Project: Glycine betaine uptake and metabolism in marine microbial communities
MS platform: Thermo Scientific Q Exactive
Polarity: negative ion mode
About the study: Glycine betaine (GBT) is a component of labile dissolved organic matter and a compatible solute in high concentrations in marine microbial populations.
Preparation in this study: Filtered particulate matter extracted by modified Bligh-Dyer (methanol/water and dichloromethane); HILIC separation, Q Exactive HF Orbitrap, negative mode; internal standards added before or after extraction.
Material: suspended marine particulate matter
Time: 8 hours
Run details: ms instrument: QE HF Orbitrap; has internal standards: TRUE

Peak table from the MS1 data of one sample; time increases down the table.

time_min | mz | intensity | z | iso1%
16.71 | 119.0602 | 1.6e5 | - | -
16.73 | 121.0507 | 7.2e5 | - | -
16.73 | 108.0554 | 1.6e5 | - | -
16.74 | 227.8311 | 1.6e5 | - | -
16.74 | 72.9919 | 1.0e5 | - | -
16.74 | 200.0936 | 9.9e4 | - | -
16.77 | 96.9588 | 5.3e5 | - | -
16.77 | 60.9573 | 2.0e5 | - | -
16.77 | 61.0367 | 1.8e5 | - | -
16.77 | 272.9241 | 1.7e5 | - | -
16.77 | 213.0726 | 1.5e5 | - | -
16.77 | 96.0079 | 1.4e5 | - | -
16.79 | 112.9980 | 1.5e5 | - | -
16.79 | 100.0028 | 1.0e5 | - | -
16.80 | 90.0085 | 5.7e5 | - | -
16.80 | 60.8694 | 4.7e5 | - | -
16.80 | 183.0667 | 1.9e5 | - | -
16.80 | 156.0558 | 1.8e5 | - | -
16.80 | 115.0289 | 1.1e5 | - | -
16.84 | 222.9144 | 1.5e5 | - | -
16.87 | 198.9555 | 1.2e5 | - | -
16.87 | 214.9332 | 1.2e5 | - | -
16.87 | 107.0369 | 1.1e5 | - | -
16.88 | 227.8304 | 2.0e5 | - | -
16.88 | 129.0909 | 1.5e5 | - | -
16.90 | 127.0500 | 9.2e4 | - | -
16.91 | 101.0343 | 1.2e5 | - | -
16.93 | 60.9782 | 2.0e5 | - | -
16.95 | 61.0013 | 6.5e5 | - | -
16.95 | 76.9687 | 1.4e5 | - | -
16.95 | 171.1382 | 1.2e5 | - | -
16.96 | 227.8270 | 2.1e5 | - | -
16.96 | 157.0112 | 1.2e5 | - | -
17.04 | 61.0269 | 2.9e5 | - | -
17.06 | 138.0186 | 1.4e5 | - | -
17.07 | 133.9839 | 1.4e5 | - | -
17.07 | 171.1381 | 1.2e5 | - | -
17.09 | 186.0777 | 4.3e5 | - | -
17.09 | 139.0501 | 1.6e5 | - | -
17.09 | 105.9347 | 1.5e5 | - | -
17.09 | 166.0534 | 1.4e5 | - | -
17.09 | 98.0346 | 1.3e5 | - | -
17.15 | 118.0398 | 8.3e5 | - | -
17.15 | 119.0239 | 3.5e5 | - | -
17.15 | 190.0727 | 3.0e5 | - | -
17.17 | 61.0173 | 5.5e5 | - | -
17.17 | 141.0003 | 9.2e4 | - | -
17.18 | 121.0507 | 9.4e5 | - | -
17.18 | 134.0348 | 8.8e5 | - | -
17.18 | 171.0666 | 7.6e5 | - | -
17.18 | 130.0399 | 7.2e5 | - | -
17.18 | 133.0508 | 7.1e5 | - | -
17.18 | 186.0778 | 6.1e5 | - | -
17.18 | 144.0556 | 3.6e5 | - | -
17.18 | 173.0459 | 2.8e5 | - | -
17.18 | 146.0348 | 2.8e5 | - | -
17.18 | 174.0663 | 2.5e5 | - | -
17.18 | 61.0048 | 2.5e5 | - | -
17.18 | 173.0823 | 2.5e5 | - | -
17.18 | 178.0612 | 2.4e5 | - | -
17.18 | 60.9796 | 2.3e5 | - | -
17.18 | 134.0712 | 2.1e5 | - | -
17.18 | 193.0722 | 2.0e5 | - | -
17.18 | 96.0554 | 2.0e5 | - | -
17.18 | 108.0554 | 1.7e5 | - | -
17.18 | 94.0285 | 1.6e5 | - | -
17.20 | 122.0347 | 9.9e5 | - | -
17.20 | 150.0662 | 8.3e5 | - | -
17.20 | 157.0510 | 7.8e5 | - | -
17.20 | 175.0617 | 7.8e5 | - | -
17.20 | 189.0774 | 7.3e5 | - | -
17.20 | 159.0666 | 7.0e5 | - | -
17.20 | 107.0238 | 6.7e5 | - | -
17.20 | 108.0191 | 6.5e5 | - | -
17.20 | 202.0728 | 6.1e5 | - | -
17.20 | 187.0616 | 5.5e5 | - | -
17.20 | 162.0663 | 5.2e5 | - | -
17.20 | 110.0347 | 5.1e5 | - | -
17.20 | 172.0619 | 5.1e5 | - | -
17.20 | 149.0457 | 5.1e5 | - | -
17.20 | 198.0778 | 4.9e5 | - | -
17.20 | 147.0665 | 4.7e5 | - | -
17.20 | 121.0395 | 4.5e5 | - | -
17.20 | 216.0885 | 4.4e5 | - | -
17.20 | 138.0661 | 4.2e5 | - | -
17.20 | 161.0458 | 4.1e5 | - | -
17.20 | 160.0506 | 4.0e5 | - | -
17.20 | 177.0773 | 3.9e5 | - | -
17.20 | 228.0886 | 3.4e5 | - | -
17.20 | 116.0242 | 3.2e5 | - | -
17.20 | 133.0395 | 3.1e5 | - | -
17.20 | 152.0455 | 2.8e5 | - | -
17.20 | 161.0822 | 2.8e5 | - | -
17.20 | 111.0187 | 2.8e5 | - | -
17.20 | 160.0618 | 2.8e5 | - | -
17.20 | 184.0619 | 2.6e5 | - | -
17.20 | 150.0298 | 2.6e5 | - | -
17.20 | 203.0931 | 2.6e5 | - | -
17.20 | 67.0289 | 2.5e5 | - | -
17.20 | 156.0557 | 2.4e5 | - | -
17.20 | 201.0775 | 2.4e5 | - | -
17.20 | 183.0668 | 2.4e5 | - | -
17.20 | 225.0889 | 2.3e5 | - | -
17.20 | 185.0822 | 2.1e5 | - | -
17.20 | 196.0621 | 2.0e5 | - | -
17.20 | 188.0569 | 2.0e5 | - | -
17.20 | 135.0664 | 1.8e5 | - | -
17.20 | 255.0998 | 1.7e5 | - | -
17.20 | 135.0301 | 1.6e5 | - | -
17.20 | 169.0511 | 1.6e5 | - | -
17.20 | 239.1049 | 1.4e5 | - | -
17.22 | 61.0268 | 2.6e5 | - | -
17.22 | 80.0104 | 1.2e5 | - | -
17.23 | 60.8694 | 6.2e5 | - | -
17.25 | 95.0238 | 4.4e5 | - | -
17.26 | 65.9971 | 3.9e5 | - | -
17.26 | 69.0080 | 3.2e5 | - | -
17.26 | 111.0551 | 3.0e5 | - | -
17.26 | 266.4101 | 1.1e5 | - | -
17.28 | 61.0011 | 9.6e5 | - | -
17.28 | 339.9041 | 1.9e5 | - | -
17.28 | 100.0028 | 1.3e5 | - | -
17.28 | 166.0533 | 1.2e5 | - | -
17.29 | 190.9742 | 1.6e5 | - | -
17.29 | 138.0186 | 1.1e5 | - | -
17.29 | 123.9009 | 1.1e5 | - | -
17.31 | 222.9144 | 1.2e5 | - | -
17.38 | 141.0004 | 1.3e5 | - | -
17.39 | 60.8694 | 7.3e5 | - | -
17.39 | 60.9808 | 3.4e5 | - | -
17.41 | 256.9464 | 1.3e5 | - | -
17.42 | 60.9743 | 1.7e5 | - | -
17.42 | 232.9238 | 1.3e5 | - | -
17.42 | 171.1381 | 1.3e5 | - | -
17.44 | 280.9053 | 1.9e5 | - | -
17.45 | 150.0662 | 7.6e5 | - | -
17.45 | 82.0285 | 7.3e5 | - | -
17.45 | 175.0616 | 6.8e5 | - | -
17.45 | 133.0508 | 6.5e5 | - | -
17.45 | 110.0347 | 5.5e5 | - | -
17.45 | 108.0190 | 5.5e5 | - | -
17.45 | 149.0458 | 5.0e5 | - | -
17.45 | 189.0774 | 4.9e5 | - | -
17.45 | 187.0617 | 3.9e5 | - | -
17.45 | 146.0712 | 3.8e5 | - | -
17.45 | 69.0081 | 3.3e5 | - | -
17.45 | 216.0885 | 3.2e5 | - | -
17.45 | 94.0033 | 2.6e5 | - | -
17.45 | 120.0190 | 2.3e5 | - | -
17.45 | 225.0888 | 2.1e5 | - | -
17.45 | 203.0932 | 2.1e5 | - | -
17.45 | 213.0887 | 2.0e5 | - | -
17.45 | 150.0298 | 1.8e5 | - | -
17.45 | 188.0569 | 1.7e5 | - | -
17.45 | 176.0458 | 1.4e5 | - | -
17.47 | 117.0187 | 1.9e5 | - | -
17.47 | 265.9100 | 1.8e5 | - | -
17.47 | 133.9839 | 1.1e5 | - | -
17.48 | 76.9867 | 3.3e5 | - | -
17.48 | 173.0459 | 2.8e5 | - | -
17.48 | 72.0078 | 2.2e5 | - | -
17.48 | 140.0455 | 2.1e5 | - | -
17.48 | 228.0887 | 2.0e5 | - | -
17.48 | 204.0885 | 1.7e5 | - | -
17.50 | 157.0509 | 7.7e5 | - | -
17.50 | 159.0666 | 6.8e5 | - | -
17.50 | 60.9569 | 2.4e5 | - | -
17.50 | 63.9994 | 1.7e5 | - | -
17.50 | 156.0556 | 1.4e5 | - | -
17.50 | 255.0998 | 1.2e5 | - | -
17.52 | 171.0667 | 7.3e5 | - | -
17.52 | 101.0231 | 1.9e5 | - | -
17.52 | 127.0501 | 1.6e5 | - | -
17.52 | 253.9021 | 1.2e5 | - | -
17.53 | 61.0164 | 8.3e5 | - | -
17.53 | 183.0668 | 1.4e5 | - | -
17.53 | 114.9348 | 1.4e5 | - | -
17.55 | 227.8301 | 2.3e5 | - | -
17.55 | 105.9346 | 1.2e5 | - | -
17.57 | 61.0030 | 3.5e5 | - | -
17.57 | 227.8264 | 2.3e5 | - | -
17.57 | 214.9332 | 9.8e4 | - | -
17.58 | 76.9687 | 1.4e5 | - | -
17.61 | 185.0823 | 1.5e5 | - | -
17.61 | 138.0186 | 1.2e5 | - | -
17.63 | 130.0399 | 8.5e5 | - | -
17.63 | 118.0399 | 7.2e5 | - | -
17.63 | 133.0508 | 6.4e5 | - | -
17.63 | 90.0085 | 6.3e5 | - | -
17.63 | 60.8694 | 5.7e5 | - | -
17.63 | 93.0081 | 4.8e5 | - | -
17.63 | 119.0239 | 3.0e5 | - | -
17.63 | 120.0191 | 1.3e5 | - | -
17.64 | 107.0239 | 9.9e5 | - | -
17.64 | 120.0555 | 9.8e5 | - | -
17.64 | 157.0510 | 9.5e5 | - | -
17.64 | 82.0397 | 9.2e5 | - | -
17.64 | 124.0504 | 9.1e5 | - | -
17.64 | 105.0445 | 9.1e5 | - | -
17.64 | 150.0662 | 8.1e5 | - | -
17.64 | 159.0666 | 7.6e5 | - | -
17.64 | 65.9971 | 7.5e5 | - | -
17.64 | 123.0552 | 7.3e5 | - | -
17.64 | 111.0551 | 7.3e5 | - | -
17.64 | 108.0191 | 7.2e5 | - | -
17.64 | 175.0617 | 6.6e5 | - | -
17.64 | 110.0347 | 6.5e5 | - | -
17.64 | 186.0777 | 6.0e5 | - | -
17.64 | 97.0395 | 5.6e5 | - | -
17.64 | 125.0344 | 5.6e5 | - | -
17.64 | 138.0661 | 5.5e5 | - | -
17.64 | 99.0188 | 5.4e5 | - | -
17.64 | 162.0663 | 5.4e5 | - | -
17.64 | 121.0395 | 5.4e5 | - | -
17.64 | 67.0289 | 5.3e5 | - | -
17.64 | 189.0774 | 5.2e5 | - | -
17.64 | 187.0618 | 5.1e5 | - | -
17.64 | 147.0666 | 4.9e5 | - | -
17.64 | 160.0507 | 4.3e5 | - | -
17.64 | 177.0773 | 4.3e5 | - | -
17.64 | 111.0188 | 4.3e5 | - | -
17.64 | 172.0620 | 4.2e5 | - | -
17.64 | 113.0343 | 4.1e5 | - | -
17.64 | 198.0779 | 4.0e5 | - | -
17.64 | 137.0345 | 3.9e5 | - | -
17.64 | 96.0555 | 3.7e5 | - | -
17.64 | 173.0459 | 3.7e5 | - | -
17.64 | 173.0824 | 3.7e5 | - | -
17.64 | 116.0242 | 3.7e5 | - | -
17.64 | 96.0078 | 3.4e5 | - | -
17.64 | 152.0455 | 3.3e5 | - | -
17.64 | 190.0727 | 3.3e5 | - | -
17.64 | 216.0885 | 3.0e5 | - | -
17.64 | 150.0298 | 2.8e5 | - | -
17.64 | 164.0456 | 2.8e5 | - | -
17.64 | 139.0501 | 2.8e5 | - | -
17.64 | 184.0620 | 2.6e5 | - | -
17.64 | 135.0552 | 2.5e5 | - | -
17.64 | 94.0285 | 2.4e5 | - | -
17.64 | 127.0498 | 2.4e5 | - | -
17.64 | 160.0618 | 2.3e5 | - | -
17.64 | 178.0613 | 2.3e5 | - | -
17.64 | 200.0935 | 2.1e5 | - | -
17.64 | 205.0724 | 2.0e5 | - | -
17.64 | 108.0554 | 2.0e5 | - | -
17.64 | 123.0187 | 2.0e5 | - | -
17.64 | 188.0570 | 1.9e5 | - | -
17.64 | 164.0820 | 1.8e5 | - | -
17.64 | 196.0620 | 1.8e5 | - | -
17.64 | 174.0664 | 1.6e5 | - | -
17.64 | 200.0571 | 1.6e5 | - | -
17.64 | 191.0931 | 1.6e5 | - | -
17.64 | 204.0885 | 1.5e5 | - | -
17.64 | 161.0822 | 1.4e5 | - | -
17.64 | 102.0548 | 1.2e5 | - | -
17.67 | 61.0269 | 3.3e5 | - | -
17.67 | 165.0185 | 1.4e5 | - | -
17.69 | 210.0780 | 2.6e5 | - | -
17.69 | 119.0603 | 1.4e5 | - | -
17.69 | 112.9980 | 1.4e5 | - | -
17.69 | 230.1042 | 1.4e5 | - | -
17.71 | 256.9110 | 1.1e5 | - | -
17.71 | 301.6716 | 8.3e4 | - | -
17.72 | 228.0887 | 1.2e5 | - | -
17.74 | 339.9039 | 1.7e5 | - | -
17.74 | 274.9087 | 9.6e4 | - | -
17.77 | 76.9900 | 3.4e5 | - | -
17.77 | 61.0091 | 1.5e5 | - | -
17.78 | 61.0023 | 3.8e5 | - | -
17.78 | 80.0104 | 1.8e5 | - | -
17.78 | 128.0341 | 1.1e5 | - | -
17.78 | 243.0998 | 1.0e5 | - | -
17.80 | 61.0270 | 3.4e5 | - | -
17.85 | 92.0493 | 1.4e5 | - | -
17.85 | 196.0621 | 1.2e5 | - | -
17.85 | 156.0557 | 1.2e5 | - | -
17.88 | 256.9109 | 1.2e5 | - | -
17.88 | 133.9839 | 1.2e5 | - | -
17.88 | 129.0293 | 1.2e5 | - | -
17.88 | 199.1696 | 8.2e4 | - | -
17.91 | 69.0081 | 2.9e5 | - | -
17.91 | 76.9867 | 2.5e5 | - | -
17.91 | 123.9009 | 1.3e5 | - | -
17.91 | 135.0301 | 1.3e5 | - | -
17.91 | 142.0400 | 1.0e5 | - | -
17.93 | 172.9759 | 2.2e5 | - | -
17.93 | 61.0367 | 1.8e5 | - | -
17.94 | 61.0103 | 1.5e5 | - | -
17.96 | 107.0238 | 7.6e5 | - | -
17.96 | 149.0457 | 4.5e5 | - | -
17.96 | 138.0661 | 4.4e5 | - | -
17.96 | 113.0344 | 2.6e5 | - | -
17.96 | 84.0190 | 2.5e5 | - | -
17.96 | 140.0454 | 2.3e5 | - | -
17.96 | 150.0298 | 2.3e5 | - | -
17.96 | 210.0778 | 1.3e5 | - | -
17.96 | 162.0775 | 1.0e5 | - | -
17.96 | 100.0027 | 9.7e4 | - | -
17.97 | 165.0771 | 1.1e5 | - | -
17.99 | 128.0341 | 1.2e5 | - | -
18.00 | 89.0132 | 3.0e5 | - | -
18.00 | 174.0663 | 1.5e5 | - | -
18.00 | 243.0999 | 1.2e5 | - | -
18.02 | 94.0034 | 2.0e5 | - | -
18.02 | 76.9687 | 1.2e5 | - | -
18.04 | 60.8694 | 7.0e5 | - | -
18.04 | 265.9100 | 1.6e5 | - | -
18.05 | 84.0078 | 2.0e5 | - | -
18.05 | 139.0501 | 2.0e5 | - | -
18.05 | 158.0462 | 1.8e5 | - | -
18.05 | 185.0823 | 1.7e5 | - | -
18.05 | 123.0187 | 1.6e5 | - | -
18.05 | 179.0565 | 1.6e5 | - | -
18.05 | 112.9980 | 1.4e5 | - | -
18.05 | 133.0589 | 1.4e5 | - | -
18.07 | 198.9552 | 9.9e4 | - | -
18.08 | 66.0085 | 8.1e5 | - | -
18.08 | 108.0190 | 4.2e5 | - | -
18.08 | 125.0344 | 3.2e5 | - | -
18.08 | 61.0043 | 2.3e5 | - | -
18.08 | 134.0713 | 1.9e5 | - | -
18.08 | 104.0242 | 1.7e5 | - | -
18.10 | 100.0391 | 1.8e5 | - | -
18.10 | 108.0384 | 1.7e5 | - | -
18.10 | 129.0910 | 1.6e5 | - | -
18.10 | 205.0725 | 1.2e5 | - | -
18.11 | 114.9350 | 1.9e5 | - | -
18.11 | 205.1592 | 1.8e5 | - | -
18.11 | 166.0534 | 1.1e5 | - | -
18.13 | 227.8310 | 1.8e5 | - | -
18.13 | 213.0725 | 1.7e5 | - | -
18.14 | 188.0570 | 2.0e5 | - | -
18.14 | 228.0886 | 1.8e5 | - | -
18.14 | 204.0885 | 1.4e5 | - | -
18.14 | 119.0602 | 1.4e5 | - | -
18.14 | 129.0545 | 1.1e5 | - | -
18.16 | 101.0343 | 1.5e5 | - | -
18.18 | 164.0820 | 1.6e5 | - | -
18.18 | 101.0231 | 1.2e5 | - | -
18.19 | 61.0269 | 3.2e5 | - | -
18.19 | 110.0428 | 1.9e5 | - | -
18.19 | 73.0156 | 1.2e5 | - | -
18.22 | 61.0170 | 5.0e5 | - | -
18.22 | 256.9464 | 1.4e5 | - | -
18.24 | 61.0367 | 1.9e5 | - | -
18.24 | 123.9008 | 1.2e5 | - | -
18.25 | 60.8694 | 7.1e5 | - | -
18.29 | 66.0085 | 8.1e5 | - | -
18.29 | 162.0663 | 4.5e5 | - | -
18.29 | 152.0455 | 3.2e5 | - | -
18.29 | 161.0824 | 1.9e5 | - | -
18.29 | 135.0553 | 1.8e5 | - | -
18.29 | 96.0078 | 1.6e5 | - | -
18.29 | 127.0500 | 1.2e5 | - | -
18.29 | 135.0665 | 1.1e5 | - | -
18.30 | 107.0239 | 6.3e5 | - | -
18.30 | 165.0772 | 1.9e5 | - | -
18.30 | 100.0028 | 1.0e5 | - | -
18.33 | 135.9440 | 1.5e5 | - | -
18.36 | 89.0132 | 1.6e5 | - | -
18.40 | 133.9840 | 1.1e5 | - | -
18.43 | 265.9099 | 1.7e5 | - | -
18.43 | 105.9347 | 1.3e5 | - | -
18.43 | 138.0186 | 9.8e4 | - | -
18.44 | 61.0043 | 2.5e5 | - | -
18.44 | 135.0300 | 1.6e5 | - | -
18.44 | 134.9808 | 1.5e5 | - | -
18.47 | 60.9667 | 9.5e5 | - | -
18.47 | 238.9483 | 2.5e5 | - | -
18.49 | 108.0554 | 1.7e5 | - | -
18.49 | 164.0455 | 1.6e5 | - | -
18.49 | 113.0344 | 1.5e5 | - | -
18.49 | 139.0500 | 1.3e5 | - | -
18.49 | 80.0104 | 1.1e5 | - | -
18.50 | 161.0823 | 1.3e5 | - | -
18.50 | 200.0570 | 1.1e5 | - | -
18.52 | 60.9569 | 2.7e5 | - | -
18.52 | 61.0273 | 2.2e5 | - | -
18.52 | 246.9296 | 1.6e5 | - | -
18.54 | 60.9730 | 1.4e5 | - | -
18.55 | 60.9828 | 7.6e5 | - | -
18.57 | 60.9565 | 3.4e5 | - | -
18.58 | 90.0084 | 4.9e5 | - | -
18.58 | 172.0620 | 2.6e5 | - | -
18.58 | 61.9980 | 1.7e5 | - | -
18.58 | 117.0182 | 1.4e5 | - | -
18.58 | 213.0728 | 1.3e5 | - | -
18.58 | 119.0602 | 1.0e5 | - | -
18.60 | 200.0935 | 1.5e5 | - | -
18.60 | 256.9108 | 1.5e5 | - | -
18.60 | 183.0668 | 1.2e5 | - | -
18.60 | 133.0590 | 1.2e5 | - | -
18.60 | 76.9687 | 1.2e5 | - | -
18.60 | 193.0722 | 1.0e5 | - | -
18.61 | 61.1145 | 8.3e5 | - | -
18.61 | 266.4108 | 9.8e4 | - | -
18.63 | 60.8694 | 8.2e5 | - | -
18.63 | 61.0029 | 2.7e5 | - | -
18.63 | 60.9575 | 1.7e5 | - | -
18.65 | 214.9330 | 1.3e5 | - | -
